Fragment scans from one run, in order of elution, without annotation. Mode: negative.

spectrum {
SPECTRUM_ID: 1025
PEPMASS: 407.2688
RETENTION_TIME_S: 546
peak_mz,abundance
389.2541,100
390.2578,63
407.2648,50
}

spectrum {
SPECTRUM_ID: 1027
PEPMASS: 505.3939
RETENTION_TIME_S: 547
peak_mz,abundance
505.3947,100
}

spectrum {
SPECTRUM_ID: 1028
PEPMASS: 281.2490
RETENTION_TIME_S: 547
peak_mz,abundance
281.2478,100
}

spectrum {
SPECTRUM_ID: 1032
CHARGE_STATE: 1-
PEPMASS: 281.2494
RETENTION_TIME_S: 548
peak_mz,abundance
281.2487,100
}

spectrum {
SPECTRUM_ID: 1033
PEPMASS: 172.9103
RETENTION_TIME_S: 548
peak_mz,abundance
136.9368,100
}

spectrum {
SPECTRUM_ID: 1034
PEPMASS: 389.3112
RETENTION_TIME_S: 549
peak_mz,abundance
329.2897,100
}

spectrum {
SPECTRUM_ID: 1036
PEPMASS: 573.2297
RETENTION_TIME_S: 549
peak_mz,abundance
126.9052,100
}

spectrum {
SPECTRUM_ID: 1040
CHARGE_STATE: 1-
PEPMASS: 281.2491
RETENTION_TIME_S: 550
peak_mz,abundance
281.2486,100
}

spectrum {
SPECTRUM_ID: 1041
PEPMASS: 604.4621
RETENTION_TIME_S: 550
peak_mz,abundance
126.9052,90
350.2415,11
604.4627,100
}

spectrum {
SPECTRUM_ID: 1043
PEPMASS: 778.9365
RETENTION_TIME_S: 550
peak_mz,abundance
126.9052,100
172.9116,3
}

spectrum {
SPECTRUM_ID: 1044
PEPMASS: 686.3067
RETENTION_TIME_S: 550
peak_mz,abundance
126.9043,100
189.0160,5
312.2882,8
641.5683,7
}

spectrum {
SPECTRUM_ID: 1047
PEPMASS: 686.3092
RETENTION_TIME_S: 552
peak_mz,abundance
126.9051,100
312.2914,10
641.5865,10
}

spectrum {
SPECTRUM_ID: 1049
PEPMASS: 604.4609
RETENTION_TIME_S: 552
peak_mz,abundance
126.9048,90
195.0982,24
604.4600,100
}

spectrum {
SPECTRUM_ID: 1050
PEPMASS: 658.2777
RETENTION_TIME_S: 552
peak_mz,abundance
126.9045,100
329.2926,5
448.2433,4
}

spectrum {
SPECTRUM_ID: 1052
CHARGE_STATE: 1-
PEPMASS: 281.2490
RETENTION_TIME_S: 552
peak_mz,abundance
238.2160,3
281.2484,100
}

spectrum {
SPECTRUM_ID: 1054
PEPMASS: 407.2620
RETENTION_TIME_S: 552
peak_mz,abundance
389.2538,100
390.2559,60
407.2677,35
}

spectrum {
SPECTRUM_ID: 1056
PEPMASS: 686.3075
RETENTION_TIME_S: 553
peak_mz,abundance
126.9049,100
641.5759,8
}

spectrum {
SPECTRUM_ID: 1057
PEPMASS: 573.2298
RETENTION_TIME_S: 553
peak_mz,abundance
126.9050,100
}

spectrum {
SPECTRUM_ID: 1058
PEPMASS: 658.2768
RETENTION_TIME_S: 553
peak_mz,abundance
126.9046,100
}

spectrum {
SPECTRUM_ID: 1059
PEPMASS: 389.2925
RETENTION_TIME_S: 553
peak_mz,abundance
330.2907,100
}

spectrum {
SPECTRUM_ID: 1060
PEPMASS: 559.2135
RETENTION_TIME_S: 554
peak_mz,abundance
126.9047,100
}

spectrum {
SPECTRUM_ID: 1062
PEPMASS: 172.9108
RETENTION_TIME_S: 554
peak_mz,abundance
154.9468,100
}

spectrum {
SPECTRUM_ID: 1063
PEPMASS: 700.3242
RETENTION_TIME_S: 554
peak_mz,abundance
126.9044,100
288.7638,8
293.1693,9
305.0052,8
312.2906,48
313.2966,12
416.9155,10
496.2842,16
641.5708,37
698.3351,14
}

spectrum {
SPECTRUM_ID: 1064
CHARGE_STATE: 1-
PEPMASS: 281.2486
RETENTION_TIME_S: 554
peak_mz,abundance
152.5983,2
281.2494,100
}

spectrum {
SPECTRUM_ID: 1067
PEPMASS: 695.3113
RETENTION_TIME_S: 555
peak_mz,abundance
126.9043,100
385.1675,11
695.3065,51
}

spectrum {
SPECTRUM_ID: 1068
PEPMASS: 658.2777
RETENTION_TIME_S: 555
peak_mz,abundance
126.9048,100
284.2579,6
}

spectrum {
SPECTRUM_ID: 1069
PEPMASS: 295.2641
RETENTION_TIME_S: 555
peak_mz,abundance
295.2634,100
}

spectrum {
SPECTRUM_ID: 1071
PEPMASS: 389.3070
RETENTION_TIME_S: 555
peak_mz,abundance
244.2434,100
}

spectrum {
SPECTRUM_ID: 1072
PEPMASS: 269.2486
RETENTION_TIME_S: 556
peak_mz,abundance
269.2498,100
}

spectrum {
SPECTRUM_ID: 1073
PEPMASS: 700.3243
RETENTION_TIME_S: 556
peak_mz,abundance
126.9048,100
312.2925,55
313.2978,15
436.2650,7
476.2792,13
491.1263,9
496.2812,13
516.2900,11
563.8146,7
629.1753,7
641.5552,10
641.5778,19
642.5823,11
}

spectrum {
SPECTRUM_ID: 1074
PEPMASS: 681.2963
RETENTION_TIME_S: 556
peak_mz,abundance
126.9052,100
681.2978,8
}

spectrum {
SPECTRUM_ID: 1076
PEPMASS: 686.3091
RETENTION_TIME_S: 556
peak_mz,abundance
126.9056,100
312.2860,14
312.2914,14
496.2804,11
641.5598,12
641.5742,9
}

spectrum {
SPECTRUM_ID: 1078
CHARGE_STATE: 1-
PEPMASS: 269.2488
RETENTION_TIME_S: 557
peak_mz,abundance
269.2487,100
}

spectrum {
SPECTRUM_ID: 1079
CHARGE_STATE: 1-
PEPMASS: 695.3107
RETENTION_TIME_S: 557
peak_mz,abundance
126.9055,100
397.2362,16
695.3124,54
}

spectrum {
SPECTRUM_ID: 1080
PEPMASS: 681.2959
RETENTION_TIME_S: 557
peak_mz,abundance
126.9049,100
681.2960,12
}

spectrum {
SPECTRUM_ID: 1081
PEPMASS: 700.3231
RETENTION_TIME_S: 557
peak_mz,abundance
126.9047,100
312.2912,41
313.2933,10
456.2667,8
496.2815,15
516.2908,8
540.2704,15
641.5716,17
642.5715,14
}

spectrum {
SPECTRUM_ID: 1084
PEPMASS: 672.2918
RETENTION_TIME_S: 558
peak_mz,abundance
126.9053,100
284.2598,55
285.2610,16
448.2444,14
594.3298,16
}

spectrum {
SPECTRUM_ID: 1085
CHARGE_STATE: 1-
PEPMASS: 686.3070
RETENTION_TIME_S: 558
peak_mz,abundance
126.9044,100
312.2861,14
641.5638,10
}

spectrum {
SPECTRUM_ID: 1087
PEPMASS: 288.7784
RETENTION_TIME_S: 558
peak_mz,abundance
288.1270,100
}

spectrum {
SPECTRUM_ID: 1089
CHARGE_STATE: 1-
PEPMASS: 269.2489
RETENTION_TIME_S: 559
peak_mz,abundance
269.2488,100
}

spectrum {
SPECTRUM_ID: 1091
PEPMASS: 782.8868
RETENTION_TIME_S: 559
peak_mz,abundance
126.9050,100
172.9118,2
288.7773,3
290.7729,1
531.3641,2
}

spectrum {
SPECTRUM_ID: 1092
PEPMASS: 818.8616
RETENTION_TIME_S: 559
peak_mz,abundance
120.9552,1
126.9050,100
196.8429,4
198.8415,1
288.7781,3
}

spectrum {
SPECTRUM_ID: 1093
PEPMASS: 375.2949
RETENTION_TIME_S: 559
peak_mz,abundance
221.0676,100
}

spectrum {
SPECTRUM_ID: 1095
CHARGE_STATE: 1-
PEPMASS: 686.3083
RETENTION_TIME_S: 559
peak_mz,abundance
126.9051,100
264.9885,11
312.2924,12
476.2712,13
641.5812,25
}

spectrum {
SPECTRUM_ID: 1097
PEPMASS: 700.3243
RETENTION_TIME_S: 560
peak_mz,abundance
126.9053,77
225.1421,8
291.9344,10
305.0000,9
312.2912,100
313.2915,24
426.2838,12
476.2738,14
496.2838,26
516.2911,16
517.2888,8
641.5690,30
642.5765,20
}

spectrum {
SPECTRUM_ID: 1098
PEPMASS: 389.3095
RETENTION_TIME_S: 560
peak_mz,abundance
329.2864,100
}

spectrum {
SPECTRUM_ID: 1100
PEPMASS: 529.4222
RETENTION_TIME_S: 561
peak_mz,abundance
126.9030,100
}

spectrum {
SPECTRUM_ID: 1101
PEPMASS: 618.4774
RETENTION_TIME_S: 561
peak_mz,abundance
126.9045,100
363.1874,22
364.1851,21
437.7085,19
531.3729,34
601.4493,30
603.4517,19
618.4771,82
}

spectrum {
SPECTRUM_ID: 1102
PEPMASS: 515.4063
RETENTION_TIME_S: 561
peak_mz,abundance
126.9048,100
365.1634,70
}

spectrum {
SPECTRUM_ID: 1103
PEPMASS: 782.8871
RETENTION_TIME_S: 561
peak_mz,abundance
126.9051,100
}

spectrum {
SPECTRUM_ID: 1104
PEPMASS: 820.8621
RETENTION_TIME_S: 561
peak_mz,abundance
126.9048,100
172.9094,1
196.8423,2
198.8415,1
288.7797,4
290.7777,1
354.2347,1
}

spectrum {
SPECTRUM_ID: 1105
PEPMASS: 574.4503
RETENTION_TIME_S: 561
peak_mz,abundance
126.9046,100
183.1137,18
243.1874,16
282.2547,17
309.2807,16
455.3790,14
574.4512,91
}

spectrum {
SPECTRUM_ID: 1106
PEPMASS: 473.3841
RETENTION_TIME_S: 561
peak_mz,abundance
457.3515,21
473.3871,100
}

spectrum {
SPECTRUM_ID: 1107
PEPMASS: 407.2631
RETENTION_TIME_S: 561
peak_mz,abundance
361.3752,5
389.1765,7
389.2544,100
390.2566,12
407.2632,19
}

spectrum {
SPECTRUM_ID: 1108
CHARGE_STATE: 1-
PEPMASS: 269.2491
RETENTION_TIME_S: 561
peak_mz,abundance
269.2498,100
}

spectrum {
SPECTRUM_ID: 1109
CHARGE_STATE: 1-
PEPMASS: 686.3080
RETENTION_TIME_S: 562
peak_mz,abundance
126.9043,100
312.2852,10
312.2958,10
516.2797,9
641.5705,8
}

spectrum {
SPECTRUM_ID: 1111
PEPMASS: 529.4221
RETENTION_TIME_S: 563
peak_mz,abundance
126.9075,100
138.0501,72
379.6869,62
}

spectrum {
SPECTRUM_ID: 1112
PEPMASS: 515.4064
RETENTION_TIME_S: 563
peak_mz,abundance
126.9052,100
}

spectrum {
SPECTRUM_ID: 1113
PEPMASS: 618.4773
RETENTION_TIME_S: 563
peak_mz,abundance
124.9260,12
126.9053,100
363.1845,33
531.3739,16
601.4487,26
618.4795,64
}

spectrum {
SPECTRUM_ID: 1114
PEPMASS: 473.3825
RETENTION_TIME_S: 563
peak_mz,abundance
219.0883,17
407.2599,16
473.3841,100
}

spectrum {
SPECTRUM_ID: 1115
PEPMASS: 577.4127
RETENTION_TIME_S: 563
peak_mz,abundance
126.9056,100
183.1163,10
227.1996,13
229.1820,11
241.2153,16
243.1985,61
257.2131,23
258.2164,10
320.1964,7
335.1864,13
349.2038,14
577.4146,38
}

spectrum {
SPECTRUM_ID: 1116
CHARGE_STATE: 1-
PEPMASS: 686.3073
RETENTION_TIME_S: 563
peak_mz,abundance
126.9055,100
312.2921,22
641.5730,16
}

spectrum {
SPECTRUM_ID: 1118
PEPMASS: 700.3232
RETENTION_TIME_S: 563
peak_mz,abundance
126.9051,46
255.2348,6
312.2907,100
313.2921,32
456.2705,10
476.2770,13
496.2855,15
516.2841,7
641.5688,16
642.5824,12
}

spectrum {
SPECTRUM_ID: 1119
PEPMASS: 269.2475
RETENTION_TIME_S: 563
peak_mz,abundance
269.2496,100
}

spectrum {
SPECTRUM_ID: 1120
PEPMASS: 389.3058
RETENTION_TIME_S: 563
peak_mz,abundance
329.2878,100
}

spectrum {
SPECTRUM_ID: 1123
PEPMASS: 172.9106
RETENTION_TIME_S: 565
peak_mz,abundance
136.9380,50
154.9483,100
}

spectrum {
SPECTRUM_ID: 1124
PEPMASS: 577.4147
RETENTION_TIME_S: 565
peak_mz,abundance
126.9053,100
227.2017,19
229.1849,6
241.2175,7
243.1961,23
257.2102,7
277.0830,7
349.2035,15
533.3450,7
577.4170,56
}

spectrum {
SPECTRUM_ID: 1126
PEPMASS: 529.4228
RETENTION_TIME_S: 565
peak_mz,abundance
126.9041,100
}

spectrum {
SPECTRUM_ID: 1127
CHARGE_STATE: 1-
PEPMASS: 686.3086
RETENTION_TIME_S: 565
peak_mz,abundance
126.9052,100
312.2924,30
476.2745,14
516.2892,12
641.5776,29
}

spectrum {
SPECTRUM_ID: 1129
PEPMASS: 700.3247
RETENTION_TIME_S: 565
peak_mz,abundance
126.9045,45
304.9960,11
312.2910,100
313.2951,30
456.2592,9
463.2635,9
476.2755,22
496.2854,22
497.2886,8
516.2847,19
641.5689,42
642.5798,13
}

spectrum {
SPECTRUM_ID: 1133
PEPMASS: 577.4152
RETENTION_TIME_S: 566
peak_mz,abundance
126.9050,100
197.1918,8
227.2009,16
243.1991,9
349.2039,14
575.4460,6
577.4138,40
}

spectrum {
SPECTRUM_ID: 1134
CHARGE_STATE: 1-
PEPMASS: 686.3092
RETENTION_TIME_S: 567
peak_mz,abundance
126.9050,100
312.2914,28
313.2929,11
641.5549,9
641.5710,9
}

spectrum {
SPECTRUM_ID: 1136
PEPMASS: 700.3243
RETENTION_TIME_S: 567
peak_mz,abundance
126.9056,63
312.2904,100
313.2874,7
313.2987,14
456.2725,7
457.2726,12
476.2798,6
496.2837,8
516.2863,15
540.2738,12
641.5725,46
642.5784,6
643.5728,7
}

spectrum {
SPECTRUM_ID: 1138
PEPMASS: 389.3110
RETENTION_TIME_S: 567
peak_mz,abundance
329.2840,100
}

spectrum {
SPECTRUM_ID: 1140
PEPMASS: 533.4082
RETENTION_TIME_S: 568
peak_mz,abundance
126.9058,27
219.0899,7
473.3847,100
474.3886,26
}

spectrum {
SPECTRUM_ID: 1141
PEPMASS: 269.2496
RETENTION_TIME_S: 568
peak_mz,abundance
144.4552,6
269.2484,100
}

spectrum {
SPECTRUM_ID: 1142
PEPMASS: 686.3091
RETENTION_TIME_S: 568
peak_mz,abundance
126.9053,100
312.2910,20
476.2838,6
496.2835,5
516.2855,7
517.2933,5
540.2664,6
641.5723,21
}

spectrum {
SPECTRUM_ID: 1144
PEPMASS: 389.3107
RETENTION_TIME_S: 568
peak_mz,abundance
329.2892,100
}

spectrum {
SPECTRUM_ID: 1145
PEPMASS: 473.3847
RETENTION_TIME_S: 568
peak_mz,abundance
219.0810,14
473.3869,100
}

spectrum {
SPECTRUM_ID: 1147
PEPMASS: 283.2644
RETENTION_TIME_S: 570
peak_mz,abundance
283.2640,100
}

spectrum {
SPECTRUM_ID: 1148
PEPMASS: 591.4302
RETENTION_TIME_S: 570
peak_mz,abundance
126.9054,23
161.0990,7
257.2116,100
258.2168,5
333.2095,12
533.3563,5
591.4294,39
}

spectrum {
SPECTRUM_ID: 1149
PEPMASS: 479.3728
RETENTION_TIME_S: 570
peak_mz,abundance
126.9058,100
}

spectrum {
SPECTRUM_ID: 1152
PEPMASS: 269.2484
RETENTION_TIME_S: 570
peak_mz,abundance
269.2509,100
}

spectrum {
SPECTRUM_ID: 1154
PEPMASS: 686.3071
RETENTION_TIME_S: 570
peak_mz,abundance
126.9052,100
156.8291,6
312.2896,21
641.5704,7
642.5710,7
}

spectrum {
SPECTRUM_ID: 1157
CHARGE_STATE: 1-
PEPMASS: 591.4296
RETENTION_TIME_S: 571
peak_mz,abundance
112.9842,7
126.9055,17
211.2090,7
241.2103,8
257.2135,78
258.2148,8
333.2107,12
334.2100,7
349.2077,27
535.3414,6
591.4302,100
}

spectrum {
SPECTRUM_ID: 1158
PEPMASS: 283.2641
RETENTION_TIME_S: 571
peak_mz,abundance
283.2645,100
}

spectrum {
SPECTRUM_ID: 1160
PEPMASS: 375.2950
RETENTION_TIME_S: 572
peak_mz,abundance
322.1860,100
}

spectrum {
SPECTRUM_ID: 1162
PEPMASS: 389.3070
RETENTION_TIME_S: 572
peak_mz,abundance
329.2948,100
}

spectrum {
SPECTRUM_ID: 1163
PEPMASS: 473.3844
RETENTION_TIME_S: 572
peak_mz,abundance
473.2815,18
473.3860,100
}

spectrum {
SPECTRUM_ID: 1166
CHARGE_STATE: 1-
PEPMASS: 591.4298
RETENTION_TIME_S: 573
peak_mz,abundance
126.9053,13
183.1120,4
241.2178,24
242.2216,5
257.2126,38
349.2049,31
533.3456,6
591.4293,100
}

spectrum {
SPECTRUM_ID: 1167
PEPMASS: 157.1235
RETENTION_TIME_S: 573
peak_mz,abundance
157.1242,100
}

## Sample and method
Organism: Asparagopsis taxiformis
Acquired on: Bruker timsTOF
Sampling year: 2022
Extract: crude extract
Material: gametophyte thalli
Time: Summer
Sample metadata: chromatography: Reversed phase; Phenomenex Kinetex C18 (50 x 2.1mm,1.7um); fractiontype: Crude
Study: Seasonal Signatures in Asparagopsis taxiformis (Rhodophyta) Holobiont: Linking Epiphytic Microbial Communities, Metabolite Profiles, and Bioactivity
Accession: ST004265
